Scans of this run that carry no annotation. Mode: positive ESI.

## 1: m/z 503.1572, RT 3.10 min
strong (>30%): 503.164 275.129 327.126 298.098 276.135 329.130
medium (5-30%): 274.120 328.126 310.096 272.115 297.096 312.095 260.114 299.102 300.095 150.034 375.436 322.021

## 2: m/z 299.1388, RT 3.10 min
strong (>30%): 299.143 193.142 224.093
medium (5-30%): 91.054 295.722 237.108 159.070 199.071 80.949 257.126 280.233 102.087 159.027 202.067 142.092 200.103 114.133 126.053

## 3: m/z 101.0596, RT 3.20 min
strong (>30%): 101.057
medium (5-30%): 88.021 79.018 97.027

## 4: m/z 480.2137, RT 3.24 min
strong (>30%): 480.218 194.083 225.104
medium (5-30%): 357.167 267.107 88.039 189.088 376.189 329.071 477.941 148.898 381.242 113.066 180.082 234.125 152.072 279.968 353.080

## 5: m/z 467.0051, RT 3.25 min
strong (>30%): 86.096 132.105
medium (5-30%): 129.101 87.099 394.327 459.267 256.197 141.093 399.249 150.024 226.098 409.003 159.092 238.217 398.993 130.069 411.130 131.060

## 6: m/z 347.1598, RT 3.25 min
strong (>30%): 273.122 347.164 315.139 255.118 274.122
medium (5-30%): 287.000 345.224 329.146 209.030 260.022 261.012 179.966 173.108 222.964 179.079 183.000 83.022 240.140

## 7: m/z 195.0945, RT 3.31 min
strong (>30%): 148.079 195.092 94.068 130.068 166.038 120.082 170.964 97.991 135.048 162.019 129.015 134.959 138.062 176.071
medium (5-30%): 167.085 97.064 113.962 124.946

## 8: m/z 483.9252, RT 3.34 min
strong (>30%): 86.096 132.102 239.112 159.090 130.068
medium (5-30%): 205.108 395.224 310.184 341.762 130.052 221.125 480.751 251.058 347.709 311.144 351.129 357.689 369.057

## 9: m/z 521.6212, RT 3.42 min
strong (>30%): 86.097 132.103 507.506 110.071 159.091
medium (5-30%): 180.104 95.087 267.170 363.005 426.502 111.070 416.233 290.116 439.157 348.167 439.893 388.041 438.064

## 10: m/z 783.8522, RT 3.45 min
strong (>30%): 783.851 129.103 213.084 219.081
medium (5-30%): 674.921 433.120 441.065 287.081 484.352 397.030 247.074 313.177 754.575 167.117 611.242 781.925 102.053 480.994

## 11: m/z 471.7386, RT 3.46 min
strong (>30%): 86.096 132.101 110.071
medium (5-30%): 296.147 169.070 173.126 324.149 195.088 397.192 397.690 306.131 133.107 306.950 350.145 453.194 436.177 199.180 234.094

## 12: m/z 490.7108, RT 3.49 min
strong (>30%): 490.715
medium (5-30%): 86.097 130.062 397.076 110.071 396.166 404.160 365.656 383.177 280.060 271.974 373.145 310.088 316.186 476.200 332.962 391.108 277.055

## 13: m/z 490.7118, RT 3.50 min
strong (>30%): 490.706
medium (5-30%): 86.096 110.072 127.087 296.163 321.212 83.061 409.965 215.065 265.097 322.715 243.144 181.029 263.073 347.084 456.900 179.929 208.100

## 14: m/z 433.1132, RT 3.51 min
strong (>30%): 257.080 433.110 258.081
medium (5-30%): 216.121 86.095 381.033 243.100 430.254 315.114 145.062 275.038 431.244 234.000 242.048 430.230 269.000 259.079 310.065

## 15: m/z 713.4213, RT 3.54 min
strong (>30%): 713.412 216.124 129.105
medium (5-30%): 500.423 144.064 490.657 510.088 324.946 158.863 353.001 173.127 373.952 298.193 530.380 484.726 542.776 311.997 297.169

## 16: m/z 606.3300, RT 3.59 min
strong (>30%): 606.327 484.246 226.158
medium (5-30%): 540.785 451.941 597.318 518.546 201.082 484.742 553.506 164.083 289.127 131.086 516.691 566.344 428.986 159.085 225.172

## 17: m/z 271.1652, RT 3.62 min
strong (>30%): 271.168 130.051
medium (5-30%): 254.143 84.047 125.092 147.080 165.098 213.018 84.060 168.006 123.116 254.052 145.050 185.017 235.210 211.091 192.186 83.063

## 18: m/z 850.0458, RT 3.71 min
strong (>30%): 808.001
medium (5-30%): 809.014 738.373 810.041 543.301 154.995 671.640 316.888 807.931 648.890 238.041 850.053 233.926 570.036 419.111 286.102 153.004 358.869

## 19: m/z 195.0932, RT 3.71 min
strong (>30%): 135.044 109.037 156.980
medium (5-30%): 154.064 136.051 179.028 125.966 116.995 154.011 83.085 81.071 99.988 126.030 138.062 165.056 98.985 179.106 134.965

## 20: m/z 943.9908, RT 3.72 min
strong (>30%): 943.994
medium (5-30%): 685.081 82.942 572.215 306.108 204.084 581.328 767.537 167.099 209.071 311.010 312.975 313.134 344.839 368.127 282.105 313.028 811.772

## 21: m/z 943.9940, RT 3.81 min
strong (>30%): 943.998
medium (5-30%): 392.669 884.595 682.600 775.070 105.068 290.964 597.879 824.907 870.978 104.110 719.441 379.071 661.943 789.252 319.985 659.034 158.093

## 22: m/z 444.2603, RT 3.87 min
strong (>30%): 444.258 216.121
medium (5-30%): 230.138 123.118 176.094 132.104 401.413 356.118 84.083 232.069 301.005 421.148 233.079 173.085 99.045 211.085 232.975 239.123

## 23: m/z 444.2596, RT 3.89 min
strong (>30%): 444.263 230.138 216.123
medium (5-30%): 184.072 174.083 123.120 230.979 441.798 421.070 274.963 231.141 163.005 374.034 298.187 397.121 160.064 331.953 95.087

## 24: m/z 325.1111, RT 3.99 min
strong (>30%): 325.112 296.088 260.106 298.086
medium (5-30%): 273.113 245.120 261.110 262.094 231.110 298.921 259.088 125.098 128.001 148.122 211.930 295.189 178.089 210.127

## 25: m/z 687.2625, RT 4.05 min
strong (>30%): 355.129
medium (5-30%): 356.137 357.071 671.747 526.871 560.923 576.230 186.169 271.139 352.176 343.133 375.099 379.972 543.680 161.095 217.089 527.142 586.041

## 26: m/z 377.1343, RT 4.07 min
strong (>30%): 377.134 359.131 191.083
medium (5-30%): 188.091 317.112 143.066 150.093 336.149 163.082 245.013 247.837 266.077 314.127 317.083 341.153 233.005 177.102 202.085

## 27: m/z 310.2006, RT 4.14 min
strong (>30%): 310.204 85.028
medium (5-30%): 121.100 157.048 251.130 144.101 149.095 131.087 79.053 165.088 105.070 197.038 107.086 168.040 283.109 83.923 91.056 308.262

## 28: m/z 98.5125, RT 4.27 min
strong (>30%): 87.005 96.010
medium (5-30%): 78.004 88.011

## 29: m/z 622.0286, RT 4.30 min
strong (>30%): 622.028
medium (5-30%): 540.002 413.975
weak (<5%): 393.966 227.924 558.014 352.941 267.937 274.930 455.993 245.938 331.956 270.921 332.939 351.955 269.935 285.954 415.968

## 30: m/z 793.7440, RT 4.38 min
strong (>30%): 213.087 717.396 793.738 185.092 514.176 717.062 183.149 185.053 716.726 622.682 717.721
medium (5-30%): 715.398 443.139 763.919 787.746 129.101 104.106 231.057

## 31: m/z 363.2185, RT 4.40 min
strong (>30%): 363.216
medium (5-30%): 121.063 269.191 309.187 159.119 185.136 238.113 291.175 213.122 325.060 157.099 321.995 128.058 223.145 243.173 91.053 197.094 249.151

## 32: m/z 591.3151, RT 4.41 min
strong (>30%): 343.166 344.171
medium (5-30%): 591.309 589.307 269.129 164.072 345.177 335.010 344.989 466.240 205.128 177.093 156.937 168.081 255.000 542.059 264.130 358.245

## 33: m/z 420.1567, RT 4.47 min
strong (>30%): 299.137
medium (5-30%): 361.196 331.221 240.135 163.113 212.113 409.676 198.085 301.144 300.136 375.140 310.127 153.024 154.157 285.185 300.029 330.125 376.001

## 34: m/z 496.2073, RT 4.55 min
strong (>30%): 303.134 285.122
medium (5-30%): 301.133 225.077 255.111 228.088 256.116 227.123 212.087 195.094 494.225 198.086 304.131 344.951 347.001 369.167 136.083 226.084

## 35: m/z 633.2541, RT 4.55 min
strong (>30%): 633.255 299.140 253.098 615.249
medium (5-30%): 239.118 255.111 316.133 616.232 574.766 464.189 300.155 543.064 240.124 537.104 184.076 497.940 156.070 228.121

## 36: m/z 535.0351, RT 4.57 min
strong (>30%): 535.036 302.987 188.076 301.986 348.972
medium (5-30%): 236.994 303.986 183.951 349.981 293.960 179.109 268.007 278.987 155.960 366.976 290.949 347.985 175.103

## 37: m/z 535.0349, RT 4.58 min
strong (>30%): 535.035 302.988
medium (5-30%): 188.072 348.976 347.967 301.982 183.950 533.041 293.956 300.995 349.983 303.997 144.084
weak (<5%): 142.069 250.970 321.000 200.955 201.962

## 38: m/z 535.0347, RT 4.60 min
strong (>30%): 535.033 302.990
medium (5-30%): 188.076 348.976 303.990 183.950 319.991 349.973 201.958 533.046 278.985 301.979 347.966
weak (<5%): 304.990 200.960 326.098 300.993 350.973

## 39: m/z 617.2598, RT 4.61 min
strong (>30%): 477.999 540.004 480.221 86.094 227.926 185.078 285.122 120.081 239.115 184.076 247.928 286.015 110.070 393.972 270.985 245.939 602.026 215.188

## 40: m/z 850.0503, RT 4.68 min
strong (>30%): 808.000
medium (5-30%): 193.027 588.026 390.868 592.000 96.041 769.577 693.956 306.143 437.853 749.409 751.730 191.063 479.221 502.440 226.116 640.071 129.101

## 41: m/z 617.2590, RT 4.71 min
strong (>30%): 480.213 184.074 617.262 464.185 229.926 247.932 289.947 245.937 311.946 287.108 479.226 413.972 450.200
medium (5-30%): 601.274 104.105 287.947 599.247 390.181

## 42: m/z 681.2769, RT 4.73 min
strong (>30%): 299.140 429.168 430.164
medium (5-30%): 300.153 226.110 152.073 227.120 225.104 429.114 248.090 251.092 240.119 290.146 80.948 401.200 301.076 650.258 368.838

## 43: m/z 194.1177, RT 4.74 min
strong (>30%): 194.120 135.046
medium (5-30%): 128.096 125.054 174.989 179.030 117.001 119.071 107.050 123.959 133.067 171.040 177.021 148.987 162.054 134.969 131.078 123.034

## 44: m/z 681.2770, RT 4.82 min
strong (>30%): 299.139 429.168
medium (5-30%): 300.143 430.168 285.124 271.142 301.149 411.156 212.132 681.281 649.244 369.144 225.103 211.123
weak (<5%): 482.187 227.114 269.124 226.111

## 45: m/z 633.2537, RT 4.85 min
strong (>30%): 345.146 633.259 299.143 270.119
medium (5-30%): 315.127 255.114 300.140 347.126 427.861 189.108 191.119 154.070 609.060 287.137 233.124 139.070 182.080 284.246

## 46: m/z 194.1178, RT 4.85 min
strong (>30%): 194.119 135.047
medium (5-30%): 138.065 83.021 180.036 150.003 177.038 131.000 149.128 185.121 162.059 80.948 175.147 170.983 159.015 169.945
weak (<5%): 161.026

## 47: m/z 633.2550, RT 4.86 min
strong (>30%): 345.140 346.144
medium (5-30%): 419.311 299.143 184.070 401.301 325.129 597.231 289.115 187.150 287.106 402.308 186.092 600.255 78.908 606.749 270.115 440.912

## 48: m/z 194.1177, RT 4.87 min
strong (>30%): 194.116
medium (5-30%): 178.130 99.045 137.096 134.107 82.944 170.075 109.065 165.057 152.931 138.065 158.023 170.980 158.999 165.002 144.957 174.987

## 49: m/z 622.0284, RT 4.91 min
strong (>30%): 622.032
medium (5-30%): 619.281 620.283 540.000 245.942
weak (<5%): 227.927 299.138 269.935 184.068 267.946 246.917 285.127 331.953 584.249 300.149 228.910 619.217 415.973

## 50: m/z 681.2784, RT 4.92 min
strong (>30%): 299.140 429.163 333.149 271.142
medium (5-30%): 300.144 317.159 239.112 207.121 547.201 299.097 256.119 315.132 529.200 115.090 411.152 306.993 162.100 430.163

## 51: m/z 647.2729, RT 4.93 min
strong (>30%): 253.094 313.113 647.268 283.106 514.177 299.141 271.111 300.137 629.267 315.130 327.134 630.258 301.119 255.111
medium (5-30%): 329.152 171.111 479.205 257.096

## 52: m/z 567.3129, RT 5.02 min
strong (>30%): 355.262
medium (5-30%): 356.265 184.075 161.131 135.114 147.119 448.137 193.920 444.143 483.128 185.094 263.205 305.157 131.964 394.052 236.948 244.013 271.035

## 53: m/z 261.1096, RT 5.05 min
strong (>30%): 125.986 193.139 215.224 153.129 207.019 211.129 117.069 184.010 193.037 204.099 219.937 229.069 168.991 181.091 179.002 189.092 197.118 193.000

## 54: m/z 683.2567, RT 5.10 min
strong (>30%): 333.151 511.197 315.100 529.212 683.250 629.221 190.084 479.165 299.136 461.165 630.224 359.128 299.099 443.146
medium (5-30%): 648.250 462.162 162.089 480.165

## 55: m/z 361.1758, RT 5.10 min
strong (>30%): 191.081 216.104
medium (5-30%): 174.090 359.095 343.172 136.073 361.173 211.995 218.097 129.055 226.099 188.095 101.023 238.108 233.128 146.121 269.216 296.056

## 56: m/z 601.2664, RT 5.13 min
strong (>30%): 299.137 300.144 184.074 599.257 564.301
medium (5-30%): 271.113 104.105 598.332 297.123 439.094 285.138 411.106 247.130 464.030 228.971 336.036 539.122 226.108

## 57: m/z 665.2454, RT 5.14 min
strong (>30%): 315.131 333.106 188.072
medium (5-30%): 629.231 189.073 233.090 146.083 215.079 162.056 232.079 425.132 530.220 548.235 631.242 152.054 591.159 187.087 316.136

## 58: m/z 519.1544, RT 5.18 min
strong (>30%): 271.087 253.074 475.159 235.062 519.155
medium (5-30%): 431.179 163.044 315.082 289.099 181.054 223.096 287.140 272.096 255.079 181.085 229.072 279.146 457.178

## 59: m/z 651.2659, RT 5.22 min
strong (>30%): 651.267
medium (5-30%): 299.141 255.109 333.158 381.144 427.146 445.163 204.090 241.096 461.148 634.254 162.090 317.112 549.067 198.078 225.103 241.134 200.106

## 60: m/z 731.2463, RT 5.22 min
strong (>30%): 269.080 287.140
medium (5-30%): 731.249 229.053 270.087 241.089 553.192 299.131 270.135 556.214 230.053 288.145 227.112 555.206 715.368 200.096 155.019 184.067

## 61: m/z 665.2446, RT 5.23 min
strong (>30%): 315.135 333.112 136.076 188.070 104.108 233.096 315.102
medium (5-30%): 343.170 162.058 227.119 316.104 187.085 273.126 295.105 474.197 183.068 541.853 335.012

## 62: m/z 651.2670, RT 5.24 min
strong (>30%): 651.264 427.151 247.101
medium (5-30%): 206.106 445.166 616.238 299.136 631.285 300.122 476.298 123.117 174.091 394.971 525.180 390.023 618.241 401.173 466.188

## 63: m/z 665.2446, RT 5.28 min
strong (>30%): 315.137 333.109 443.148
medium (5-30%): 315.101 529.207 530.211 84.086 632.244 177.103 205.094 316.137 450.203 414.264 344.124 629.228 184.074 191.085 443.927

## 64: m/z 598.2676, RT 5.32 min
strong (>30%): 598.266 184.073 104.106 299.140
medium (5-30%): 166.062 287.135 300.150 582.320 297.134 288.156 343.081 434.164 556.232 595.346 136.924 162.057 214.117 516.952

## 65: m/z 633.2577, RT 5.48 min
strong (>30%): 633.252 299.139 631.264 227.126
medium (5-30%): 615.235 239.121 600.226 339.139 327.126 463.179 214.115 455.203 251.113 297.127 184.076 316.136 217.128 427.148

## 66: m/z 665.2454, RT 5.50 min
strong (>30%): 315.135 529.210 511.200 333.113 315.101 443.144 188.071 461.159 530.204
medium (5-30%): 229.098 269.095 215.080 528.199 425.129 531.212 341.114 647.232 205.102

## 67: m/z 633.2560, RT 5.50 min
strong (>30%): 299.136 633.254
medium (5-30%): 143.083 254.133 233.090 427.146 255.222 160.076 631.357 271.141 427.169 255.111 357.294 461.339 616.020 627.002 232.019 328.137

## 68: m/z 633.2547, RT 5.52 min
strong (>30%): 299.139
medium (5-30%): 633.253 300.148 239.120 427.149 241.136 328.134 299.100 399.155 190.084 240.121 210.080 347.130 504.005 297.121 428.147 429.170 419.137

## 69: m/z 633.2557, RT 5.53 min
strong (>30%): 299.142 633.249
medium (5-30%): 300.142 136.077 376.855 238.109 257.124 184.073 226.115 168.080 307.128 607.001 214.088 357.272 429.181 190.083 427.154 317.122

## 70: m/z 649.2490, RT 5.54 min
strong (>30%): 299.138
medium (5-30%): 315.132 189.100 242.109 472.307 649.251 362.161 445.151 282.839 380.154 530.459 186.088 446.138 557.128 329.147 393.036 476.345 629.249

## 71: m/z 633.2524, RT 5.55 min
strong (>30%): 299.139
medium (5-30%): 300.137 429.163 285.131 83.022 255.146 129.060 533.629 350.136 600.261 535.935 174.088 201.098 233.034 253.128 273.122 146.057 492.210

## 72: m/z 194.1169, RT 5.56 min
strong (>30%): 194.121 138.067
medium (5-30%): 128.987 168.947 144.030 153.130 135.050 151.049 84.960 151.020 172.978

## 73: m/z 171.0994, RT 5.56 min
strong (>30%): 171.099
medium (5-30%): 128.985 149.940 160.069 132.005 150.015 88.909 113.056 130.061

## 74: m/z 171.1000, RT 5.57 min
strong (>30%): 171.101 130.010
medium (5-30%): 128.957 97.993 91.053 110.977 146.998 131.927 83.085 125.061 84.958

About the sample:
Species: Homo sapiens
Acquired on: maXis 4G
Preparation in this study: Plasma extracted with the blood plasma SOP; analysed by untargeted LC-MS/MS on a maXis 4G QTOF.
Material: blood plasma
Clinical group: healthy
Dataset: Nobel twin study blood plasma
Tags: blood, serum, twins, NAFLD, Cirrhosis
